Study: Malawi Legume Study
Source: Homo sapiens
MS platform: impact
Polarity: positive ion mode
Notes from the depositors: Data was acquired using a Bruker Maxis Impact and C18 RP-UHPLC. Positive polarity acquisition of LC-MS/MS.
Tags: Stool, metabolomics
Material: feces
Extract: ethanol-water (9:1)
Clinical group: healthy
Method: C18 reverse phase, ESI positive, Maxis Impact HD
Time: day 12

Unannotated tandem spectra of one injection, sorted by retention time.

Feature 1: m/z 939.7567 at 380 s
641.4940 81
640.4937 388
639.4896 999
376.2492 43
375.2456 194
358.2400 87
357.2346 439
345.2423 60
340.2286 68
339.2248 400
321.2131 94

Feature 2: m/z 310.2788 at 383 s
310.2790 260
308.3094 103
293.2691 251
292.2652 999
265.2718 62
265.1289 77
264.2801 216
250.2267 68
238.9104 65
231.8665 80
226.1017 74
210.9324 68
207.0531 62
205.1613 65
179.0545 62
175.0326 62
164.0764 86
151.9959 62
107.0909 68
98.0661 77
86.0676 98
80.9593 65

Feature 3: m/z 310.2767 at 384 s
308.6747 65
308.1759 52
306.9080 52
293.2754 324
292.2662 999
292.1930 89
286.8961 78
279.1499 94
269.9622 78
268.2736 60
264.2767 55
251.2509 71
250.2158 71
219.0971 68
217.9562 76
176.8855 47
154.9377 60
145.9957 68
122.1033 68
103.0458 58
98.0712 68
96.0499 47

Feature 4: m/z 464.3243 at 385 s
449.3142 112
449.2658 131
446.3133 266
439.3649 121
420.8208 154
390.2772 98
377.4566 131
336.1652 93
323.2740 98
311.3200 387
310.3122 303
293.3074 210
292.3061 999
287.1935 93
235.7699 112
175.1496 121
173.0068 168
155.0116 93
149.1133 112
142.0341 107
123.1257 121
122.0301 149

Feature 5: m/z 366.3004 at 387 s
366.3033 999
364.2781 48
337.3221 67
320.0244 46
312.1335 67
248.9485 54
234.0364 56
230.9342 83
221.0537 64
214.0127 59
208.8609 46
172.0691 75
160.0344 59
121.1039 89
99.9955 75

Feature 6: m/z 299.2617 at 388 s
299.2623 999
290.1649 65
281.2486 244
264.2447 113
263.2386 191
253.2577 94
252.0591 65
249.1771 70
245.2230 77
215.0626 80
209.0845 94
183.1377 82
142.1275 101
141.1320 350
141.0967 77
137.1355 68
133.1067 72
123.1200 92
98.1066 111
98.0006 72
83.0939 109
79.0615 72

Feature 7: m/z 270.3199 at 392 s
270.3200 999
259.1293 41
257.0921 26
248.0304 40
235.1974 29
231.1404 54
230.1136 54
222.9524 27
221.0824 25
186.0742 23
183.1782 30
175.9884 29
173.1342 23
123.1233 32
123.0501 23
119.0937 37
111.1286 37
100.0863 32

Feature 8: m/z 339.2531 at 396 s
339.2561 999
337.2759 245
337.1097 719
332.2342 53
323.2956 65
321.2635 91
317.2475 103
301.0878 94
299.1830 50
298.9525 47
298.3275 68
283.2648 74
240.9523 62
237.1537 112
219.2145 65
198.0070 100
190.1427 97
149.1445 88
140.0729 80
137.1379 77
95.0917 53
86.0697 68

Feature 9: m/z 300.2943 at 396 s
300.2901 999
284.2672 86
283.2789 44
282.2854 92
277.2191 31
262.2651 38
254.2643 44
253.0715 57
252.9299 38
251.0521 46
239.2388 34
236.2495 36
230.1671 38
224.2062 34
216.0002 42
169.1744 61
158.2021 71
123.1148 34
86.1127 55

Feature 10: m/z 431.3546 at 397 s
431.3568 999
394.6843 75
388.9373 80
367.1893 80
367.0872 91
317.2094 72
301.6881 72
299.2058 176
293.2831 85
287.2045 77
280.1060 72
221.1249 227
219.2308 112
211.1174 80
208.1512 91
205.1248 93
203.1139 115
191.1099 176
152.0848 174
151.1585 99
151.0795 954
123.0874 110

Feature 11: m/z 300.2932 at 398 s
300.2940 999
298.3482 38
298.2259 28
298.1726 29
289.1684 49
285.2876 29
284.2613 33
283.2720 217
282.2748 26
260.0821 38
249.1052 39
243.0615 26
241.9311 31
213.1143 49
194.9876 36
190.9695 34
155.1928 65
123.1246 42
109.0660 38
108.9987 49
97.1116 39

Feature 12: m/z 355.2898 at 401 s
355.2850 999
353.2741 86
343.1558 103
340.2813 123
337.2658 127
332.3056 171
264.2453 103
263.2431 192
252.1274 86
245.2269 103
239.0092 92
229.2056 79
220.9350 86
181.1254 110
161.1360 86
151.1096 82
135.1164 92
109.1068 89
105.0768 92
99.0999 86
97.1096 96
95.0930 154

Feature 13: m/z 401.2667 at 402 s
399.3105 999
399.2571 92
399.1895 142
376.7776 119
373.7234 60
372.9149 75
343.2240 65
339.2564 82
330.9310 62
317.2036 70
308.2521 70
299.1888 62
297.2492 57
294.2719 70
229.9279 80
210.1553 52
184.0855 92
138.0837 57
86.9944 70
85.1074 65
81.0782 129
80.9552 52

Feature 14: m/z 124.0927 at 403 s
124.0937 999
116.9792 78
108.9637 69
84.9648 59
83.0684 85

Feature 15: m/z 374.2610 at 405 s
374.2613 999
355.2221 58
339.2135 41
338.2162 33
337.2092 349
320.2059 52
319.1971 80
264.2545 36
263.2401 77
257.1571 47
245.2348 37
223.0569 47
206.1278 79
197.1264 38
167.0299 133
149.0189 79
133.1064 36
131.0081 48
130.9945 54
109.1108 49
107.0936 50
95.0903 58

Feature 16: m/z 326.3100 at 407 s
326.3087 999
324.3006 70
318.2514 41
317.2379 41
309.2771 88
308.2988 57
307.2628 50
276.9391 55
265.2266 44
263.2484 50
262.2226 55
234.2407 42
230.0877 48
213.9821 41
193.0731 39
150.9415 44
133.1168 70
123.1117 42
119.0919 90
95.0255 70
81.0774 39
75.0340 41

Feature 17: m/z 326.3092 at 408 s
326.3097 999
323.1098 63
310.9731 43
309.2788 111
308.2943 120
307.2835 81
289.0856 59
286.9789 47
285.1855 61
283.2848 61
269.1520 47
267.1706 55
265.2519 71
265.0939 43
179.1878 45
177.1142 43
166.0887 47
127.1206 45
121.1160 55
109.1078 77
97.1053 49
83.0818 49

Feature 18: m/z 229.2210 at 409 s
229.2206 999
192.0959 72
181.9621 50
163.9728 39
163.0178 65
162.0417 43
156.9755 35
145.1008 48
135.1228 50
131.1124 37
129.0971 50
117.1005 213
112.0833 56
111.0889 41
103.0834 174
101.0692 50
97.0737 56
89.0659 176
87.0531 76
85.1050 82
85.0710 39
81.0795 56

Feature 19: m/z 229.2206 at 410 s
229.2198 999
215.1324 72
212.2127 72
212.1212 61
191.1818 61
149.1383 86
149.1066 78
141.1342 80
131.1141 61
131.0941 67
123.1200 75
117.0993 64
111.1263 100
97.1062 125
97.0747 128
95.0931 78
93.0772 58
89.0664 191
85.1107 214
83.0944 125
82.0786 55
81.0778 122

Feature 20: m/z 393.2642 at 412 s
393.2668 999
370.0973 52
361.2958 43
360.2723 43
348.2984 48
347.3055 43
339.2081 45
334.1276 54
328.9232 52
301.3060 50
295.2416 48
267.1793 50
237.9910 61
236.2399 50
198.9676 57
184.0759 52
177.1087 41
167.0197 41
130.0595 88
113.0551 54
87.9548 59
81.0770 113

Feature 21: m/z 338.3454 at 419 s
338.3457 999
331.2255 261
331.1709 217
329.2011 391
321.3320 380
321.3128 250
312.1996 315
304.0672 261
283.1773 304
282.2805 369
277.2114 293
264.0732 217
240.2272 217
238.9150 293
191.0264 261
170.1539 239
139.1127 282
124.9851 337
97.0709 228
96.0987 347
81.0779 304
76.0824 337

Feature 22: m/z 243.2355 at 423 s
243.2331 999
223.2075 48
217.0976 40
213.0201 46
209.1317 52
205.1976 73
205.1821 84
204.1168 73
199.0489 40
171.1462 42
169.1588 61
167.1472 52
123.1245 61
109.1096 54
103.0823 159
97.1063 75
95.0910 42
89.0666 59
85.1098 119
85.0704 42
83.0932 61
81.0789 44

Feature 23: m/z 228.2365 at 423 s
228.2372 999
222.1529 66
207.8696 51
205.0188 57
202.0918 89
186.1130 69
169.0506 63
158.9705 143
139.1559 83
111.1230 83
97.1097 78

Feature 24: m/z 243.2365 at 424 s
239.0179 575
221.9095 938
197.1141 575
191.1838 635
175.9589 605
163.1542 605
154.1232 514
137.1503 999
135.1080 605
121.0996 696
85.1080 787
81.0812 787

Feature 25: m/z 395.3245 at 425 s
393.2752 283
377.3217 731
359.2981 611
358.1757 313
348.3043 328
347.3120 611
336.3174 447
335.3087 999
334.3046 492
331.3210 432
289.2491 328
279.3002 477
247.2407 373
209.1207 313
209.0828 358
203.1849 343
192.9366 388
190.9754 358
185.1035 283
150.0844 447
137.1391 373
125.0063 373

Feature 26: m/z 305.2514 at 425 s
305.2533 999
270.2357 88
259.2117 116
223.1210 93
221.1746 112
212.2426 81
207.1390 158
203.1465 86
193.1303 114
191.1479 79
175.1552 128
167.1136 81
164.1629 91
163.1554 91
161.0978 88
136.0924 72
135.1240 107
121.1053 237
107.0954 112
95.0951 93
93.0816 125
81.0721 74

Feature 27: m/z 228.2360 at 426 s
228.2361 999
221.0078 93
210.2189 80
186.9549 63
167.0255 236
164.9779 57
151.1509 93
132.9662 100
115.0417 77
84.0867 176
80.9554 83

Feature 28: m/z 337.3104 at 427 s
337.3095 999
335.7629 91
334.3173 118
308.9028 97
297.0789 129
292.2664 220
292.2177 107
290.1462 129
276.8625 86
261.2601 97
219.1805 86
183.0332 140
152.9957 97
111.1232 140
97.0874 102
93.0730 129
80.9131 140

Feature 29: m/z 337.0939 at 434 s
335.3314 545
335.3013 515
335.1792 515
332.2321 484
325.1909 999
321.3137 969
319.2036 938
308.9071 818
308.2642 636
298.9596 545
295.2267 636
292.2732 757
292.2539 727
283.1030 878
268.0892 818
267.0932 818
203.0283 757
176.0305 636
99.0825 878
85.1092 606
83.0948 727

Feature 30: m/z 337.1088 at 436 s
337.1077 999
335.3268 82
265.2743 47
222.0716 129
200.9583 50
178.9923 50
119.0897 82
80.9562 70

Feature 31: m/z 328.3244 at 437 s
328.3254 999
313.2052 59
312.2843 68
311.2895 131
283.1422 50
280.8405 52
276.9127 122
270.0930 43
258.1254 90
252.2355 38
245.1597 56
238.9200 41
203.0562 47
193.1952 63
168.0843 56
140.1564 47
135.0809 38
126.0929 52
109.1088 52
107.0686 84
95.0247 50
82.9512 38

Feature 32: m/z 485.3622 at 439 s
485.3676 999
446.2837 56
393.2437 123
365.2368 97
363.2131 87
353.3077 67
342.3085 79
341.3149 54
314.2793 210
314.2125 59
313.2772 845
313.2215 79
305.9320 72
303.1923 56
299.2624 279
248.1640 59
247.0611 123
239.2467 67
216.9310 151
161.1254 69
155.0161 154
95.0914 72

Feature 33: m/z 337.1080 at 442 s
337.1118 999
312.9187 74
306.2911 55
280.9044 70
263.1773 61
257.8602 67
242.8513 64
226.8755 77
154.0731 64
138.1476 101
138.1107 92
125.1328 77

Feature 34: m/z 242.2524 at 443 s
242.2520 999
224.2404 34
220.0093 45
215.0567 50
200.9051 27
192.9142 39
184.8905 35
175.0031 44
149.1389 29
127.0282 29

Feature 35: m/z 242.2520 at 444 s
242.2522 999
205.1650 33
119.0922 36
98.0665 40
97.1104 31

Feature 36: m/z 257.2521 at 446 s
257.2531 999
237.2258 116
225.1458 54
201.1847 56
185.1546 72
158.9964 52
149.1402 52
145.1297 48
135.1066 42
133.0983 54
133.0607 48
125.1043 52
121.1000 54
117.0971 138
111.0898 96
107.0782 44
103.0840 156
97.1100 50
89.0673 160
85.1098 56
83.0907 106
81.0782 94

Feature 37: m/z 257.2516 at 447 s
257.2514 999
240.2846 31
219.2151 26
205.1804 27
187.1766 48
181.1646 32
159.1400 45
155.1798 24
145.1264 29
139.1260 28
125.1009 48
117.0975 78
103.0824 86
99.1240 33
97.1081 41
97.0703 29
96.0982 40
95.0953 23
89.0663 64
85.1078 77
83.0939 70
81.0750 29

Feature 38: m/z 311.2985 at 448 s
311.2986 844
266.2581 162
265.2564 999
248.2495 161
247.2470 851
177.1698 91
163.1527 131
151.1537 115
149.1373 169
137.1379 111
135.1231 271
125.1017 97
123.1232 96
121.1069 210
111.1239 200
109.1079 153
107.0925 157
97.1080 292
97.0713 152
95.0935 189
83.0932 200
81.0779 215

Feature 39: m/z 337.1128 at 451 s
337.1078 999
335.3369 46
331.2160 46
294.1634 46
288.9041 74
241.9282 43
222.1508 79
219.9092 71
110.0749 64
109.0304 66
107.9529 46
97.1065 130

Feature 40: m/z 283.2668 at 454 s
283.2647 233
266.2634 165
265.2685 415
247.2487 999
227.2085 265
209.1935 362
195.1838 272
191.1855 315
181.1596 211
177.1677 168
163.1535 200
157.1297 326
153.1316 458
149.1388 501
143.1147 200
135.1252 362
129.0942 183
111.1231 165
107.0909 226
97.1083 286
85.1092 330
83.0922 344

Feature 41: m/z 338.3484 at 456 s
321.3109 642
276.8647 607
220.8687 999
201.1659 785
168.1544 999
150.1404 642
135.1227 714
111.1238 571
96.9285 857

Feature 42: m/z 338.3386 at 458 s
338.3432 999
336.1806 295
285.0943 393
283.1218 360
282.2890 295
277.1436 278
264.2742 377
226.0522 311
218.8720 311
218.8347 344
202.9091 278
155.0078 311
140.0733 409
109.0308 328
97.0731 311

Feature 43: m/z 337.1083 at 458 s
337.1058 999
335.2641 36
335.1550 58
333.8029 50
278.9277 50
274.8614 38
249.8886 52
243.0569 42
208.1045 40
196.0421 50
174.9968 46
159.1122 46
158.0260 34
145.0206 36
131.0027 34
123.0969 38
87.0515 58
83.0945 34

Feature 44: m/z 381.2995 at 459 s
381.2948 999
363.3258 51
359.2019 37
358.8749 37
358.2014 53
357.1987 46
341.1834 51
339.1941 174
338.3401 39
292.9778 44
283.0901 48
226.9468 36
205.0254 37
202.9656 58
201.0048 44
187.0103 36
183.0484 39
155.0414 36
151.9996 46
140.9879 51
109.1035 82
99.0503 53

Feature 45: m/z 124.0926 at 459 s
124.0924 999
124.0578 38
123.0959 216

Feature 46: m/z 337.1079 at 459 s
337.1044 999
318.2971 54
296.2958 85
282.2726 72
278.1443 50
236.8868 54
235.1191 63
224.9776 57
221.0850 91
216.0004 72
189.0079 60
174.9921 54
165.1759 54
163.1351 72
149.0247 54
123.1228 107
85.1111 113
83.0918 60

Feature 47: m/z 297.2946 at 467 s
295.7552 31
295.3180 37
279.2260 36
257.2696 110
256.2659 999
252.8617 27
242.0946 29
237.9776 26
197.0632 31
184.8951 26
162.1144 22
141.9327 32
125.1395 37
97.1102 31
90.9806 33
87.9827 31
82.9524 31

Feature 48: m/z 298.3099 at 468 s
282.3131 165
282.2771 149
269.1698 149
258.2770 149
256.2671 999
235.1737 165
233.9102 190
212.2458 198
210.9071 132
185.8905 165
158.1577 165

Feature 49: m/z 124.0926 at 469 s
124.0935 999
107.0671 26

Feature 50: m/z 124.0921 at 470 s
124.0940 999
107.0667 54

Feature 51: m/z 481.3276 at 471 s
481.3222 293
467.2654 49
465.0107 86
438.9781 49
421.3159 80
413.7773 96
401.1490 57
393.8492 49
377.9874 49
340.2319 176
339.2879 73
339.2279 999
339.1856 75
332.4108 65
327.2334 57
315.1100 52
312.8622 57
298.1785 52
273.0706 65
241.1987 52
216.0639 60
195.1004 49

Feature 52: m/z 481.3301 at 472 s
481.3353 100
479.3781 79
479.3398 206
479.2555 109
427.1573 61
418.9889 58
393.2523 76
393.1901 51
342.3932 48
341.2939 48
340.2375 94
339.2325 999
337.0971 82
314.2800 76
242.9246 48
216.9203 48
194.1283 54
181.0294 61
178.1270 76
86.0684 103

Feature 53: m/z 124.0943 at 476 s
124.0928 999
116.9814 50
81.0858 67

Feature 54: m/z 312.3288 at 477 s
312.3292 999
310.3152 145
310.2837 55
275.1933 42
270.2761 61
184.8872 63
168.8700 84
149.0603 47
135.1288 63

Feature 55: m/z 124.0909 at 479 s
124.0940 999
98.0578 45
95.0547 49
83.0681 109

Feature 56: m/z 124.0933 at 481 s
124.0916 999
124.0683 48
123.9694 59
123.0986 138

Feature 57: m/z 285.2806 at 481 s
285.2822 999
279.9132 147
269.1750 58
268.2724 89
263.8898 62
261.8865 79
256.1867 103
251.9140 79
243.8890 68
240.2736 72
225.2278 68
205.8885 58
167.1481 82
158.9728 58
97.1083 212
97.0726 82
83.0917 55
82.9495 72
80.9559 205

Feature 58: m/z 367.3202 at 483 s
367.3161 999
365.1378 434
351.1829 53
349.2830 78
349.1295 58
329.1128 58
324.8168 64
305.2223 58
293.1341 53
291.9378 70
285.0101 61
237.1149 72
232.9819 50
211.0622 109
184.8791 56
179.1118 58
162.1377 56
133.1094 58

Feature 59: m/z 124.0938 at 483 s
124.0919 999
116.9614 29

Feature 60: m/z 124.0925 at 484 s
124.0930 999
116.9783 31
115.9687 21
92.9536 15

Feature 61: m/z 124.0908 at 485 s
124.0930 999
120.9638 24
115.9698 36
113.9683 21
84.0532 33
83.0715 21

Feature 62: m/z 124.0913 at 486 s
124.0917 999
116.9757 49
115.9701 37
98.9585 47
83.0685 75
80.0561 28

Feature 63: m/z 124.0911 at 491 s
124.0917 999
102.9616 49
83.0658 44
